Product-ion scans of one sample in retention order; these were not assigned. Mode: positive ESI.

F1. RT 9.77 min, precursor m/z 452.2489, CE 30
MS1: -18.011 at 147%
strong (>30%): 85.046 85.800 100.112 106.152

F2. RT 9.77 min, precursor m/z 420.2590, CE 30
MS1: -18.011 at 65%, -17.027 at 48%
strong (>30%): 55.219 61.375 100.939 305.591

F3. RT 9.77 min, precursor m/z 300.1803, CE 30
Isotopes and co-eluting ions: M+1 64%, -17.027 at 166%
strong (>30%): 68.459 91.225 101.183 126.060 135.479 178.403

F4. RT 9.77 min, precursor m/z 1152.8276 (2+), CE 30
strong (>30%): 184.074 198.720 374.371 421.506 452.017 869.869 1178.565

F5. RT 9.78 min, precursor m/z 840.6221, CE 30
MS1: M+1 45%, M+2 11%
strong (>30%): 184.073
weak (<5%): 782.570

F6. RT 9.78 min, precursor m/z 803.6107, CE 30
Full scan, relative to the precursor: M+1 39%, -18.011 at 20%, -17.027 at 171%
strong (>30%): 146.982 184.073 621.486 745.474
medium (5-30%): 86.096 599.501
weak (<5%): 95.085 185.075

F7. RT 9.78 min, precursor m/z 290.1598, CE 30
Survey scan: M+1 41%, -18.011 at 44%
strong (>30%): 98.877 127.075 169.086 169.127

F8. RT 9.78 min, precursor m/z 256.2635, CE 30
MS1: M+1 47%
strong (>30%): 256.265
medium (5-30%): 57.215 99.072 100.588 181.541 225.451

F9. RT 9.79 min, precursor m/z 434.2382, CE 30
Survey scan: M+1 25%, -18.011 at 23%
strong (>30%): 53.179 60.903 74.945 238.582 293.533 407.081

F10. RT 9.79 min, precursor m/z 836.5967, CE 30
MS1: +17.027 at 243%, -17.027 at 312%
strong (>30%): 184.073 185.077 186.078
medium (5-30%): 184.052 187.081
weak (<5%): 125.000 719.969

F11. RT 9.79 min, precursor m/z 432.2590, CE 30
strong (>30%): 52.158 63.910 88.112 210.744

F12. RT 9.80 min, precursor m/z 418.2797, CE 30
strong (>30%): 88.112 242.994 264.403 321.366

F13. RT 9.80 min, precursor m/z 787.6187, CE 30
strong (>30%): 184.073 185.076
medium (5-30%): 186.078 570.560

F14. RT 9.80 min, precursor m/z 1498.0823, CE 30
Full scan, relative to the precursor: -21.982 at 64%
strong (>30%): 184.073
medium (5-30%): 185.077
weak (<5%): 284.555 373.463 504.447

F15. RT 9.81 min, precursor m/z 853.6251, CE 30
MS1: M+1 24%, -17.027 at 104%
strong (>30%): 146.982 184.072 671.501
medium (5-30%): 649.524 795.498
weak (<5%): 151.812 211.171 325.193 633.084

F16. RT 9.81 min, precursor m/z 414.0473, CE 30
strong (>30%): 59.610 65.747 68.638 74.819 78.595 84.459 105.484 188.348 254.488

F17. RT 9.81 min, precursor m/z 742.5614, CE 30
strong (>30%): 146.982 184.073 573.491
medium (5-30%): 98.076

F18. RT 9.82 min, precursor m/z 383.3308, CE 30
strong (>30%): 383.332
medium (5-30%): 69.983 90.860 157.868

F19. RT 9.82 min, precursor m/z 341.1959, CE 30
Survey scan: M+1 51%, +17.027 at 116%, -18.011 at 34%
strong (>30%): 100.748 296.869 305.937 334.730

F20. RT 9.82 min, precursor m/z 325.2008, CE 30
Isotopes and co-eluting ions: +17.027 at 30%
strong (>30%): 50.386 51.186 51.828 58.599 62.795 63.701 280.868 300.952

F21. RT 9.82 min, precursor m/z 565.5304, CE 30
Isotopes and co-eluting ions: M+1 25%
strong (>30%): 185.128
medium (5-30%): 249.890 470.281 565.524

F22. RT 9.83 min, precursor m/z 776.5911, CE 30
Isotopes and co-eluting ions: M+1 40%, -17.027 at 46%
strong (>30%): 184.073
medium (5-30%): 168.898 369.712 397.110

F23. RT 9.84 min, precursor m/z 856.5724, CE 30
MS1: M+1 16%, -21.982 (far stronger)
strong (>30%): 146.982 672.508 673.505
medium (5-30%): 671.492 797.500 856.561

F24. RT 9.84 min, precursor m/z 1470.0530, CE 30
strong (>30%): 184.073
medium (5-30%): 295.608 743.174

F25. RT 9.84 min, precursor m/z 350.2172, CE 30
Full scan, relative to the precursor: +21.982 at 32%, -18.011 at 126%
strong (>30%): 55.623 65.774 194.021 248.827 278.694

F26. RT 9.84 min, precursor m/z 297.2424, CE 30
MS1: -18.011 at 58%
strong (>30%): 58.229 59.432 64.617 105.063 175.431 219.520

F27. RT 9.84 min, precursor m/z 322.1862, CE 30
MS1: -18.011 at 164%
strong (>30%): 76.716 93.839 155.286 216.927 233.713

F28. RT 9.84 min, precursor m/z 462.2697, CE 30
strong (>30%): 61.391 68.243 75.662

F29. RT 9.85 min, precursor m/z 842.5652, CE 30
strong (>30%): 184.073 659.498
medium (5-30%): 146.982 185.077 511.076

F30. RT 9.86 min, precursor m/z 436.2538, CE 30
strong (>30%): 59.860 127.310 149.023 433.494

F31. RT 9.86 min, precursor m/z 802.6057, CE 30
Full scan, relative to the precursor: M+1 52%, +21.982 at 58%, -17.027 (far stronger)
strong (>30%): 184.073
medium (5-30%): 92.003 157.911 619.474

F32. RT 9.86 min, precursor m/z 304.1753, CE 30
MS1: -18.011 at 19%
strong (>30%): 63.931 131.913 204.955 240.242 284.878 298.857

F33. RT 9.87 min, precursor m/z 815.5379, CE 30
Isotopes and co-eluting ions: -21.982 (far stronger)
strong (>30%): 86.097 146.982 184.074 192.040 633.482 757.476 815.544

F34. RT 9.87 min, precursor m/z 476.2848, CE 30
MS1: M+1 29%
strong (>30%): 50.941 54.251 57.784 63.358 143.698 202.615 203.818 263.108 304.497

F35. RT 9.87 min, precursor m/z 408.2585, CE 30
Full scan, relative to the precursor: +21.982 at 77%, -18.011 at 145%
strong (>30%): 150.258 208.863 302.524

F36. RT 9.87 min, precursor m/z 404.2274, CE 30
strong (>30%): 52.880 59.963 62.325 63.094 87.638 137.192 211.584

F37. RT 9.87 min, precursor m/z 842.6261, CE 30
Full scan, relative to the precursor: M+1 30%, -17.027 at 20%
strong (>30%): 184.073
medium (5-30%): 146.982 185.077 219.100 227.118 462.381 660.507

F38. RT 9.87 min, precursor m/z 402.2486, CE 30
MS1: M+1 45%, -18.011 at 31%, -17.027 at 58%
strong (>30%): 59.642 73.293 83.500 89.342 91.092 105.929 311.610

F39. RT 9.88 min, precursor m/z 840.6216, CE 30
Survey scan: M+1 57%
strong (>30%): 184.073
medium (5-30%): 782.561
weak (<5%): 184.052

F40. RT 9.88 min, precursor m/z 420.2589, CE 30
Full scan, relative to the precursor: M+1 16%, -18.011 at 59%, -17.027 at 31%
strong (>30%): 53.966 60.978 95.023 169.836

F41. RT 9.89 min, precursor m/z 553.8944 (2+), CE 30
strong (>30%): 123.116 284.186 340.321 453.845 454.343 485.285 553.895 685.381
medium (5-30%): 138.474 162.906 172.091 204.754 330.191 353.294 457.368 493.750 662.810

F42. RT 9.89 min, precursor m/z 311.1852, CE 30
strong (>30%): 56.859 66.209 163.640 292.756

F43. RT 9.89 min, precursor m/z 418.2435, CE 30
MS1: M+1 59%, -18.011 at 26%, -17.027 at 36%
strong (>30%): 78.105 85.278 86.539 87.852 89.668 92.559 106.814 117.488 118.645 212.032 341.106

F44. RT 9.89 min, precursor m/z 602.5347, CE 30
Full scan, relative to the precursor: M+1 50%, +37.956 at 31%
strong (>30%): 77.888 111.116 257.839 414.264

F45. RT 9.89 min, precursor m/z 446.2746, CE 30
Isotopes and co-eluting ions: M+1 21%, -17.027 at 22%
strong (>30%): 99.157 118.487 311.220

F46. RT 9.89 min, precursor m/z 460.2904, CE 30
strong (>30%): 50.503 51.681 76.529 76.805 123.904 159.065 208.102

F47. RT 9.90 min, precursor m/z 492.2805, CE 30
strong (>30%): 66.881 77.769 94.390 95.933

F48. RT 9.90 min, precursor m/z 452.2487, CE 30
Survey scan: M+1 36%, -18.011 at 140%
strong (>30%): 59.373 86.540 89.059 267.501 280.073 432.164

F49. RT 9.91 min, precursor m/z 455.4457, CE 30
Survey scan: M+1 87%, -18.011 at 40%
strong (>30%): 69.010 102.064 140.957 434.498 435.089

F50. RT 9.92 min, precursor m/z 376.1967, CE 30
strong (>30%): 52.592 62.215 62.742 78.120 105.142 108.358 126.339 150.174 181.708 207.390 248.617 258.486 267.905

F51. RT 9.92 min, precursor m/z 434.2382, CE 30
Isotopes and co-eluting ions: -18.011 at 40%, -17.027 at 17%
strong (>30%): 96.842 122.842 124.410 195.313

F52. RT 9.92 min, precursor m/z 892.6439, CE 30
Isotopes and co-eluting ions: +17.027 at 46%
strong (>30%): 98.012 170.058 184.073 623.508

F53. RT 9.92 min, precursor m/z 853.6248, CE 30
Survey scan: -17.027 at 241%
strong (>30%): 146.981 671.501
medium (5-30%): 184.073 649.519 671.356 795.491
weak (<5%): 365.306 487.224

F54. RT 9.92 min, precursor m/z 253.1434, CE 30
strong (>30%): 50.427 62.797 68.191 83.993 181.886

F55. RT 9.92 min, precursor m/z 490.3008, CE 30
strong (>30%): 55.376 95.550 107.568 123.207

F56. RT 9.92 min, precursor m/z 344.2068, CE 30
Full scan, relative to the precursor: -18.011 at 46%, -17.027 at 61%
strong (>30%): 55.674 56.118 64.208 97.460 194.188 266.870 319.852

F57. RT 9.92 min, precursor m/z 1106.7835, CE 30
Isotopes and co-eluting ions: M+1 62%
strong (>30%): 284.185 340.324 1106.782
medium (5-30%): 123.117 202.107 252.169 262.263 480.978 591.239

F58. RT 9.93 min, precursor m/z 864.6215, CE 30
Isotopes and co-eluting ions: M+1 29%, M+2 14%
strong (>30%): 184.073
weak (<5%): 245.785 245.903 806.548

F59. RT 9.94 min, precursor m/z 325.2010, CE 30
strong (>30%): 148.777 159.664 309.201

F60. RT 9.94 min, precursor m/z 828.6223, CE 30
strong (>30%): 146.982 184.073 645.486
medium (5-30%): 339.290 623.503 646.488 769.476
weak (<5%): 487.222 645.346 792.038

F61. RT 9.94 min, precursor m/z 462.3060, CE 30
strong (>30%): 55.710 57.483 67.439 79.155 92.901 405.264

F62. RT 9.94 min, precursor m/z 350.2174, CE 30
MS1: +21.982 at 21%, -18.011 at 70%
strong (>30%): 59.901 83.719 105.070 281.114

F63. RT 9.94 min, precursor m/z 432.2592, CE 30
strong (>30%): 53.184 88.112 89.290 199.279 225.646

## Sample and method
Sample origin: Caenorhabditis elegans
Instrument: Thermo Orbitrap ID-X Tribrid
This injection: method: positive mode lipidomics, C18; time: day 1 adult; material: whole worms (day 1 adults); medium: NGM plates with OP50, 51 mM NaCl; genotype: wild type; chromatography: Reversed phase; Thermo Accucore Vanquish C18+ UHPLC (100 x 2.1mm, 1.5um)
Data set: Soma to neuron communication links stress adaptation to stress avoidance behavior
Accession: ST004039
